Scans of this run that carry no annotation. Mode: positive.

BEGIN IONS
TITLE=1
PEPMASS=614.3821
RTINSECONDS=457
138.052 100
264.266 73
520.507 69
204.086 56
168.060 53
366.140 37
186.073 33
265.269 27
502.497 27
521.518 25
504.507 14
282.279 12
187.073 10
205.088 9
END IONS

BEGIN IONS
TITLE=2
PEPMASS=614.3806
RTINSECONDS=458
264.267 100
138.051 70
168.062 70
520.510 63
204.085 51
366.136 28
186.076 24
521.514 19
265.269 18
502.498 15
205.088 11
503.495 10
282.275 10
252.267 10
END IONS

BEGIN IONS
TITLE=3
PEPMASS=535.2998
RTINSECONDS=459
184.069 100
341.305 93
195.001 81
104.104 76
535.301 68
176.989 68
124.995 26
155.004 23
269.043 19
461.261 19
94.067 13
342.307 12
443.256 11
479.301 11
END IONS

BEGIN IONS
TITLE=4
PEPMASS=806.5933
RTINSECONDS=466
184.070 100
605.532 12
361.275 11
619.541 11
337.269 11
181.083 8
207.995 7
749.520 7
221.214 7
362.281 6
652.854 6
390.201 6
575.215 6
790.569 6
END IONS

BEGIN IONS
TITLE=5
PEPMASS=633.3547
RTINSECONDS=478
633.359 100
168.069 23
543.318 18
121.024 13
184.072 12
279.173 11
399.077 11
329.159 11
131.068 10
363.109 9
366.136 9
281.262 9
526.101 8
451.292 8
END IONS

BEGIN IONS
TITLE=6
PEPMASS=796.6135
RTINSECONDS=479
184.069 100
607.560 40
366.143 28
794.598 20
608.559 17
794.503 11
174.029 8
606.563 7
633.846 7
133.080 7
377.190 7
792.590 7
655.568 7
605.550 6
END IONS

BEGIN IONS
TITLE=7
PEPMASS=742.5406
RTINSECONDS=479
184.071 100
605.557 52
603.533 16
601.519 15
133.083 10
306.280 8
265.253 8
267.267 6
341.304 6
137.129 6
602.535 6
263.232 6
86.095 6
135.114 5
END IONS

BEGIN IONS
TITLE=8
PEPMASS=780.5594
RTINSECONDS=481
184.071 100
361.274 24
146.979 15
605.547 15
597.481 10
599.497 10
387.287 9
341.296 9
780.555 9
339.285 8
640.575 7
363.288 7
722.471 6
133.085 6
END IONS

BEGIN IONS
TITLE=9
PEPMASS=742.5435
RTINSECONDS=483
184.070 100
605.547 51
601.522 14
603.531 11
97.097 6
135.113 5
602.512 5
176.123 4
95.084 4
606.554 4
133.078 4
222.088 4
623.513 4
239.131 4
END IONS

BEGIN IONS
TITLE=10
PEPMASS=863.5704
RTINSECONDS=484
603.534 100
605.548 64
204.084 59
520.509 37
184.070 27
604.545 25
264.265 21
186.074 16
844.626 16
607.571 14
606.561 14
502.493 11
282.275 11
366.141 11
END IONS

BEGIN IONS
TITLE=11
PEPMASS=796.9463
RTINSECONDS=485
184.070 100
366.140 46
794.596 43
204.083 29
168.061 15
606.552 15
607.551 14
793.587 12
521.523 11
367.141 11
605.550 10
520.509 10
138.054 8
609.557 8
END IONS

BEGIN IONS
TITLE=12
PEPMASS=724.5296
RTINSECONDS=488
361.273 100
184.071 53
364.260 31
362.278 27
279.265 22
145.099 13
203.172 12
337.270 11
269.227 9
159.114 9
157.112 9
583.511 7
365.262 7
117.066 6
END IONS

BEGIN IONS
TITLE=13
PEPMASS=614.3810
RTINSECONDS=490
264.267 100
138.052 97
168.062 65
204.085 63
520.508 59
186.071 35
521.511 22
366.130 22
265.268 21
139.051 15
282.274 14
502.501 12
503.506 10
205.087 9
END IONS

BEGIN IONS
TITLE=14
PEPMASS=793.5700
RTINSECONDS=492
605.548 100
184.070 83
606.552 69
607.561 17
341.302 11
185.073 10
352.282 9
339.285 7
267.263 7
353.285 4
791.624 4
790.631 4
265.251 4
608.559 3
END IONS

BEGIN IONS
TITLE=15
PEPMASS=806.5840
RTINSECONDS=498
184.069 100
361.269 25
337.275 13
605.541 9
606.551 9
146.977 8
117.086 7
624.495 7
657.404 7
390.318 7
208.005 6
120.961 6
109.095 6
802.540 6
END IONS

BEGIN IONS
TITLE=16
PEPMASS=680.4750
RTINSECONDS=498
184.071 100
607.389 48
551.329 42
663.445 32
552.327 30
495.267 29
608.396 27
664.447 24
538.519 22
185.073 18
539.516 13
133.079 12
677.483 11
337.103 9
END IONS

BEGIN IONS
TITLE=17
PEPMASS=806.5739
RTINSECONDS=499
184.072 100
361.271 15
806.566 12
606.555 10
749.508 10
509.274 9
623.492 7
337.267 7
446.341 7
625.520 6
338.273 6
605.552 6
635.950 5
747.487 5
END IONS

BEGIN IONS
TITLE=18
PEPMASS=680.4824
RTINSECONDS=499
184.071 100
551.326 78
495.263 67
607.390 43
663.454 42
552.320 29
608.396 22
538.517 22
496.272 20
509.269 14
678.515 11
439.211 11
644.358 11
496.936 10
END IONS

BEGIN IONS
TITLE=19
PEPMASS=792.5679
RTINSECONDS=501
605.550 100
184.071 67
606.553 39
607.558 11
790.637 6
352.282 6
185.074 5
341.302 4
265.253 4
603.530 4
267.267 4
604.536 4
339.287 3
END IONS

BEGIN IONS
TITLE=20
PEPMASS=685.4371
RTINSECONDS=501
184.071 100
353.266 51
685.437 22
354.268 11
END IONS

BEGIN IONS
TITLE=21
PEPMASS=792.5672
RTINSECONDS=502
605.549 100
184.070 67
606.553 46
607.555 14
341.306 7
603.534 7
352.282 5
790.631 5
604.537 4
339.286 4
265.251 3
185.074 3
END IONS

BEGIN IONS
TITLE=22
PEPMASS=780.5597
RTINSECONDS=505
184.070 100
780.559 18
146.977 13
597.483 13
723.488 12
599.502 8
339.281 8
133.084 7
598.482 7
721.473 7
361.267 6
387.288 6
724.495 5
575.506 4
END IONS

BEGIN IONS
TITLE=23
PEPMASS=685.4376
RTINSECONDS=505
184.071 100
685.431 35
END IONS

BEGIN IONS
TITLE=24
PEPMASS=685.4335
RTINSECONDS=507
184.071 100
685.434 52
86.091 3
END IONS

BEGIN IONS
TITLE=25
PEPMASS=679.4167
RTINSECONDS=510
679.416 100
184.072 35
495.264 30
551.329 27
607.388 25
552.333 14
608.399 12
496.269 8
663.452 7
267.122 5
677.401 4
185.077 4
664.469 3
539.523 3
END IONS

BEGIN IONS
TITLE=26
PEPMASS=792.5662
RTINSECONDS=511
605.549 100
184.070 93
606.552 55
607.555 13
735.528 13
185.073 7
265.250 6
339.292 5
790.633 5
341.304 5
352.280 5
604.535 5
267.263 5
603.533 4
END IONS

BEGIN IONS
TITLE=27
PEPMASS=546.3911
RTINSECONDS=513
119.081 100
374.380 54
392.389 22
263.124 20
133.061 15
375.373 13
155.007 9
135.077 9
393.388 6
91.049 5
133.099 4
397.206 4
319.100 4
546.385 4
END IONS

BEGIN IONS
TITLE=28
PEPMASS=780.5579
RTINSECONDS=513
184.071 100
146.979 13
361.270 12
721.474 7
599.498 7
597.484 6
723.492 6
387.288 5
577.513 5
389.302 5
337.274 4
420.332 4
339.298 3
724.501 3
END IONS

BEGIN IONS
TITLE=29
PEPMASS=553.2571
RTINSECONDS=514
553.252 100
378.407 18
184.073 8
386.763 8
396.415 7
419.192 7
262.168 7
269.134 6
125.002 6
419.283 6
166.166 6
191.060 6
195.100 6
293.174 5
END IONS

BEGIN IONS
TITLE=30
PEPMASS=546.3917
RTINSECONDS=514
374.377 100
119.080 48
392.387 45
375.380 24
546.390 16
133.061 14
393.395 12
263.126 11
155.006 10
98.980 8
472.351 8
121.097 6
528.380 5
123.110 5
END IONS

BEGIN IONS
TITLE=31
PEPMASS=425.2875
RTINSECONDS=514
425.288 100
344.196 10
161.001 9
197.994 9
365.234 8
216.978 8
372.268 7
335.212 7
153.108 7
86.091 7
163.005 7
148.951 7
264.262 7
255.115 7
END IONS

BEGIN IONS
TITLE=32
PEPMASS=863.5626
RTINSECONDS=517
603.538 100
605.552 75
184.071 57
604.544 29
606.555 26
339.278 14
233.175 14
808.588 12
374.875 12
361.277 10
258.905 10
863.554 10
120.960 10
588.325 9
END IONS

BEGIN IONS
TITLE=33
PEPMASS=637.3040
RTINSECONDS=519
581.248 100
582.250 46
525.182 44
337.025 35
637.300 26
393.081 19
254.995 14
394.087 11
157.084 11
211.007 11
283.115 11
243.155 10
355.035 10
526.180 10
END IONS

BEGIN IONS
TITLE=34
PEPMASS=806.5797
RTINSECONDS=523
184.071 100
361.271 25
337.269 15
146.978 14
747.488 13
625.535 12
804.560 9
185.072 9
623.506 8
745.476 8
749.507 6
605.540 6
120.078 6
621.486 6
END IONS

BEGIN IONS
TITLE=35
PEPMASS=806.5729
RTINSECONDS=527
184.070 100
806.568 13
361.272 12
337.276 8
804.563 7
605.563 7
621.482 7
745.478 6
746.474 6
521.261 5
625.519 5
623.492 5
146.978 4
748.485 4
END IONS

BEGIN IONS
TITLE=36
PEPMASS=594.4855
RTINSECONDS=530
104.103 100
594.489 63
124.998 15
184.069 13
592.493 9
205.118 9
309.332 8
336.069 7
218.119 7
104.136 6
591.453 6
310.335 5
333.173 5
200.082 5
END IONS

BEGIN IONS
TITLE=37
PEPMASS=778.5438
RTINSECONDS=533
184.071 100
185.074 8
146.979 8
721.477 7
597.476 5
575.501 4
599.504 3
778.539 3
END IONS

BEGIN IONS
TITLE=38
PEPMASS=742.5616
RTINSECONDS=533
184.070 100
605.548 42
742.565 28
740.558 18
603.531 14
601.519 9
337.277 7
117.088 6
604.541 6
683.481 6
185.074 6
726.528 5
606.555 5
684.507 5
END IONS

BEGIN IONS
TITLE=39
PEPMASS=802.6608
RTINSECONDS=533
184.070 100
621.485 26
146.977 21
745.477 21
746.476 13
622.485 10
747.492 6
599.507 5
800.634 5
623.494 4
END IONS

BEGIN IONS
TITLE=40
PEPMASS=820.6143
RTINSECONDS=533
184.070 100
818.600 17
820.616 14
759.530 13
761.540 13
146.976 11
760.538 11
185.076 10
762.555 8
765.588 6
816.573 5
763.554 5
631.575 4
635.521 4
END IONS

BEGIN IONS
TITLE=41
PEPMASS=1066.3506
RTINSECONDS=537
703.573 100
704.586 55
725.559 50
184.069 29
726.564 19
728.568 13
705.585 8
168.059 6
810.509 6
790.535 6
666.522 6
820.622 5
806.576 5
773.572 5
END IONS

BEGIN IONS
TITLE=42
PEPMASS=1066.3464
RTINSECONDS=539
703.576 100
725.560 52
704.583 34
726.565 27
184.070 21
705.584 9
727.561 8
185.083 8
666.455 5
808.607 5
668.789 4
728.553 4
807.576 4
886.623 4
END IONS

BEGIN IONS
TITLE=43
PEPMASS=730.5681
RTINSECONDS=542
184.070 100
668.487 11
544.495 11
339.287 10
543.492 9
667.483 9
727.562 6
669.490 5
726.558 5
146.979 4
END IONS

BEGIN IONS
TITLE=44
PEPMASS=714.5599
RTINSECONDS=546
184.071 100
703.577 11
666.480 9
575.496 8
667.485 7
323.148 5
705.576 5
543.490 4
704.587 3
339.288 3
END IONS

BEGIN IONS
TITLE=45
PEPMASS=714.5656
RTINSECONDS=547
184.070 100
666.481 13
667.488 9
575.510 8
703.567 8
704.581 7
542.492 5
185.075 4
339.285 4
666.528 4
133.087 3
END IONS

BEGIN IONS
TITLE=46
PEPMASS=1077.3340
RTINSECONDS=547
725.556 100
726.553 46
727.553 17
703.615 12
725.634 11
703.576 11
400.239 9
734.562 9
542.483 7
804.564 7
184.073 7
704.824 6
205.116 6
876.621 6
END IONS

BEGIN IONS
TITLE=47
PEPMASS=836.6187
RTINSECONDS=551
184.070 100
361.274 13
655.564 11
177.110 11
836.621 11
653.601 8
341.295 7
194.098 6
341.331 6
146.978 6
362.168 6
832.568 6
834.572 6
653.556 6
END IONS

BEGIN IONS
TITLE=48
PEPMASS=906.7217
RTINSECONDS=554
184.070 100
177.117 11
906.716 11
835.656 10
614.340 9
630.555 9
903.694 9
241.128 7
786.583 7
166.088 7
185.072 7
548.429 7
771.406 7
788.502 7
END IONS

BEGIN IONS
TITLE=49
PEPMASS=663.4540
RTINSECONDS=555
184.071 100
495.260 63
551.324 51
496.274 33
607.389 18
439.208 15
609.415 12
185.072 12
440.217 11
184.105 10
608.389 10
383.148 9
608.449 9
497.251 8
END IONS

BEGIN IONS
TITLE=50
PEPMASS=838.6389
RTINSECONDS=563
184.071 100
185.075 10
655.568 8
171.115 8
836.613 8
145.098 5
245.055 5
779.511 5
656.558 5
485.304 5
776.591 5
176.095 4
474.367 4
652.546 4
END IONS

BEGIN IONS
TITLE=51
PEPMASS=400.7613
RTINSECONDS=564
184.071 100
264.263 13
101.058 11
212.021 10
268.129 10
380.248 9
185.077 9
379.750 8
249.101 8
125.003 8
257.099 8
278.116 7
156.036 7
254.005 7
END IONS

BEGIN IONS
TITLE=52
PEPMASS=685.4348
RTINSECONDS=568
685.441 100
184.070 12
481.457 12
188.100 11
127.109 9
609.400 8
628.438 8
683.498 7
423.226 6
177.107 6
345.173 6
610.390 6
136.103 5
615.513 5
END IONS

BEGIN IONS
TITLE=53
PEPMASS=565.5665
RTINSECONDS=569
282.276 100
310.311 63
184.070 39
309.326 22
311.312 21
327.336 20
299.312 15
104.103 12
283.279 12
171.072 6
281.283 6
341.195 5
239.126 5
191.060 4
END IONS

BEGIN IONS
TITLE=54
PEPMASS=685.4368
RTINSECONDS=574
685.438 100
184.069 37
683.438 13
554.331 11
553.328 10
239.053 10
211.085 9
474.403 9
144.103 8
317.210 8
221.111 8
503.441 8
177.107 7
504.364 7
END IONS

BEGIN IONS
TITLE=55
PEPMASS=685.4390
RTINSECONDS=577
685.439 100
184.067 27
147.116 9
93.040 8
608.398 7
683.435 7
317.203 6
125.053 6
143.087 6
249.258 6
356.290 5
319.226 5
481.486 5
554.351 5
END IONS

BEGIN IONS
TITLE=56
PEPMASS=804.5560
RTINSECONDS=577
184.071 100
146.977 15
804.562 12
623.501 10
621.487 7
747.492 7
361.268 6
362.275 5
622.480 5
601.513 4
745.501 4
802.570 4
802.614 3
624.499 3
END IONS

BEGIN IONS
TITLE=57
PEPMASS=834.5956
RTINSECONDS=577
184.070 100
492.476 92
264.266 52
236.234 46
493.480 33
474.467 20
816.581 15
146.977 10
265.270 9
475.466 8
282.280 8
834.604 8
462.465 8
832.570 8
END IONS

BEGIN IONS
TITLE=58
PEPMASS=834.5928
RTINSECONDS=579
492.477 100
184.070 74
264.267 64
236.234 40
493.480 34
474.465 20
265.267 16
816.577 14
254.248 13
817.579 12
832.569 11
237.239 10
361.272 10
185.071 7
END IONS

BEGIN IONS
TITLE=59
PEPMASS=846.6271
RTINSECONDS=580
184.071 100
787.555 37
846.637 27
185.074 20
844.612 13
843.599 11
789.596 11
249.228 11
796.495 9
315.180 9
176.135 9
86.090 8
89.052 8
461.239 8
END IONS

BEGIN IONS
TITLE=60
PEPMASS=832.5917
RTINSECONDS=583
184.070 100
361.271 14
832.581 11
649.513 9
771.476 7
647.493 7
651.537 6
264.262 6
829.572 6
777.528 5
164.002 5
830.554 5
775.566 5
695.640 5
END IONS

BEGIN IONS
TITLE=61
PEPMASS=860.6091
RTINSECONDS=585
518.488 100
184.070 77
262.252 69
519.496 44
263.254 31
185.072 18
250.248 16
500.486 12
842.609 11
843.607 9
256.261 8
858.583 7
501.485 7
99.086 6
END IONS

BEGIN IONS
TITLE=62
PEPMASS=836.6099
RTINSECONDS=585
184.072 100
361.271 18
185.073 15
146.975 14
208.000 13
836.622 13
86.091 13
389.307 11
655.569 10
833.574 8
492.492 7
834.613 7
834.679 7
834.570 7
END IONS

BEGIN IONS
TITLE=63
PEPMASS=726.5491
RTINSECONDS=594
184.070 100
542.489 69
666.483 61
339.288 52
585.522 50
543.495 34
667.486 31
586.529 22
361.270 20
337.277 19
726.546 16
668.481 16
724.526 15
279.264 15
END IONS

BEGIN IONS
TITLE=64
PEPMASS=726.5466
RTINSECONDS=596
184.071 100
542.491 62
666.479 54
667.482 31
339.287 27
585.521 25
543.495 20
146.978 13
337.271 13
724.532 13
361.274 11
726.544 11
164.004 10
681.497 9
END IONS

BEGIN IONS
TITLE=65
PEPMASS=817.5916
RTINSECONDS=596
184.070 100
185.074 13
817.580 9
759.518 7
633.519 7
757.506 6
631.560 6
186.078 6
756.502 5
758.521 5
814.639 5
755.510 5
637.567 3
675.517 3
END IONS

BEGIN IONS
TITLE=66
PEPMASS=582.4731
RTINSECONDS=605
368.352 100
282.278 28
369.357 23
582.482 23
311.293 12
537.546 11
281.292 9
465.372 8
312.295 7
321.230 7
115.036 7
127.118 7
551.379 7
421.223 6
END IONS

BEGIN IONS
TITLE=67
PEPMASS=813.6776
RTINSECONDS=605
184.071 100
207.995 12
810.600 11
185.073 6
811.599 5
633.521 4
629.542 4
605.549 4
339.285 4
809.599 3
END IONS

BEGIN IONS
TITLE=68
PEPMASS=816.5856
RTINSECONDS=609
184.070 100
185.073 17
207.995 12
631.561 8
633.518 7
629.550 6
757.520 6
816.592 5
146.978 5
813.624 4
758.529 4
814.639 4
812.567 3
814.698 3
END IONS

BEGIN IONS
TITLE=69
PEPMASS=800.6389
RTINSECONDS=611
184.070 100
745.472 27
621.484 23
146.977 19
185.079 9
622.479 7
746.489 6
599.503 5
489.251 4
164.996 4
478.331 4
615.489 4
798.630 4
739.545 3
END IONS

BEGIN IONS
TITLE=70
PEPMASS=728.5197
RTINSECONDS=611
184.070 100
728.519 48
146.978 43
339.286 41
669.443 36
337.271 34
585.531 24
545.461 22
338.274 18
670.449 15
542.487 14
666.484 14
340.288 13
523.461 13
END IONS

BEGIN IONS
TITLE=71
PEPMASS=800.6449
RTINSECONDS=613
184.071 100
621.487 46
745.475 39
146.978 19
622.491 18
599.506 15
796.623 12
185.073 11
746.486 9
524.512 9
797.528 7
195.002 7
483.791 7
121.094 6
END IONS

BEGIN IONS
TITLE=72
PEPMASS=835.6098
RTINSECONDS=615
184.071 100
649.515 11
835.612 10
146.979 9
831.555 8
185.073 7
832.588 7
773.497 6
267.213 5
647.481 5
832.635 4
833.558 4
361.272 4
237.110 3
END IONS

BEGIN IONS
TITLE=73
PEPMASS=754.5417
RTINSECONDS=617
184.070 100
146.977 34
695.461 21
697.475 21
754.540 19
571.461 14
573.480 12
337.278 11
361.273 10
133.097 9
164.993 9
549.490 9
698.482 7
572.480 7
END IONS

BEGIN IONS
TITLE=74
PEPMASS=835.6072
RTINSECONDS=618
184.071 100
832.584 13
185.075 12
773.502 10
774.504 8
146.979 7
648.507 7
833.592 7
478.322 7
133.093 7
650.528 6
651.528 6
774.573 5
749.512 5
END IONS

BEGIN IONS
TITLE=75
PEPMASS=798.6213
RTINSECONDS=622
184.071 100
728.524 11
794.585 10
737.553 9
185.075 9
795.609 8
736.521 7
175.128 5
794.655 4
546.448 4
615.495 4
798.615 3
735.520 3
535.296 3
END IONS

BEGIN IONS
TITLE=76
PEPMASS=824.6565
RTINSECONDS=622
184.071 100
185.076 11
756.566 11
763.564 10
821.605 10
685.564 10
546.460 9
184.121 8
766.569 8
580.283 6
305.982 6
639.562 6
401.247 6
562.430 5
END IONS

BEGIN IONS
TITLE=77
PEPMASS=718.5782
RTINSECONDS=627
184.071 100
538.519 29
300.286 12
556.527 11
318.298 10
539.521 7
520.506 6
282.275 6
264.267 5
557.536 5
256.264 4
265.252 3
257.267 3
185.073 3
END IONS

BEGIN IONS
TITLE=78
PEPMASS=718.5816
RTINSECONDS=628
184.071 100
538.518 69
556.532 37
300.287 25
264.270 18
539.523 18
282.279 15
318.299 13
557.532 9
256.263 8
185.076 6
520.516 5
319.306 5
540.522 4
END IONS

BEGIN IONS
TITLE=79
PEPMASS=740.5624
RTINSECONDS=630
184.071 100
740.571 18
185.072 10
599.504 7
124.999 4
203.171 3
186.076 3
681.490 3
END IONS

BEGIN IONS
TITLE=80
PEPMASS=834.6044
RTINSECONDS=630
184.070 100
773.527 12
834.600 12
649.506 11
146.979 10
185.076 9
653.538 8
650.521 7
774.558 6
832.588 6
157.118 6
775.505 6
124.994 6
86.097 5
END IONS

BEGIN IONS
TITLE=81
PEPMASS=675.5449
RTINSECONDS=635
184.072 100
97.065 12
186.138 11
184.127 10
673.507 8
185.071 8
307.269 7
191.181 7
381.302 7
121.088 6
573.417 6
313.269 5
365.209 5
END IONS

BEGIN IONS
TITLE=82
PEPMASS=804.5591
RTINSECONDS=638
184.074 100
749.508 20
804.565 17
146.978 16
621.506 16
599.502 10
357.105 9
623.486 9
549.314 8
385.263 8
674.591 8
124.997 7
187.950 7
524.311 7
END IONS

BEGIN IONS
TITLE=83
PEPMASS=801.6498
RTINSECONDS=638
184.071 100
86.091 16
621.491 13
146.978 12
798.534 9
125.129 8
124.998 7
389.327 7
506.409 7
241.200 6
747.522 6
592.601 6
787.645 6
289.282 5
END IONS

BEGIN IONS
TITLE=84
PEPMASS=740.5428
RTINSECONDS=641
184.070 100
738.545 21
683.490 14
185.076 14
681.479 10
740.552 9
313.289 8
161.129 5
737.606 4
98.979 4
603.549 4
200.096 4
240.244 3
186.082 3
END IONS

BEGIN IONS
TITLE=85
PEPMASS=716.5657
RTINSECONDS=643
264.268 100
184.071 94
519.498 25
518.493 20
252.264 18
698.557 12
506.485 11
520.510 10
536.496 8
537.516 8
265.274 7
336.211 6
211.208 5
393.176 5
END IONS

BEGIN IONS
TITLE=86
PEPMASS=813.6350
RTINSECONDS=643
184.071 100
811.642 14
810.594 13
627.539 13
208.001 13
146.979 11
811.611 11
809.618 10
751.521 9
755.490 9
616.597 7
606.540 7
185.081 6
756.500 6
END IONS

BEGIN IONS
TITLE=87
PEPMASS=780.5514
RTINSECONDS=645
184.070 100
780.555 64
146.978 43
597.482 36
721.477 30
723.494 28
599.500 23
575.505 19
722.481 16
598.489 14
600.499 14
577.520 11
361.271 10
724.501 9
END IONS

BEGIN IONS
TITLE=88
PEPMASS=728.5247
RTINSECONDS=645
184.071 100
339.286 18
728.519 15
146.977 12
337.277 11
669.439 9
545.456 6
668.494 6
523.479 5
185.073 5
542.500 4
305.281 4
669.491 3
670.450 3
END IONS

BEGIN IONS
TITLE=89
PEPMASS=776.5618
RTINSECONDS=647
184.071 100
597.486 44
146.979 36
721.481 23
385.272 15
185.074 14
575.503 13
386.281 9
598.488 9
732.512 7
390.274 7
186.077 7
774.546 6
185.132 6
END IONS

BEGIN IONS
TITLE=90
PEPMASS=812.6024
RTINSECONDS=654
184.069 100
812.612 32
146.979 21
808.586 18
751.512 17
810.588 16
750.503 13
337.280 13
207.991 12
627.538 12
752.544 10
605.537 10
674.468 8
631.559 8
END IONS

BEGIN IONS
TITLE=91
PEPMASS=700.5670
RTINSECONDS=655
264.265 100
184.071 33
265.270 25
282.277 23
252.265 12
520.507 11
502.495 7
339.288 6
521.512 5
683.568 4
283.280 4
266.269 3
682.569 3
185.072 3
END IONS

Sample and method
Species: Homo sapiens
Mass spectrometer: maXis
Run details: material: sputum; method: Bruker maXis Impact II, C18 reversed-phase LC-MS/MS; clinical group: cystic fibrosis; extract: ethyl acetate and methanol
Dataset: Longitudinal CF Sputum Samples
MassIVE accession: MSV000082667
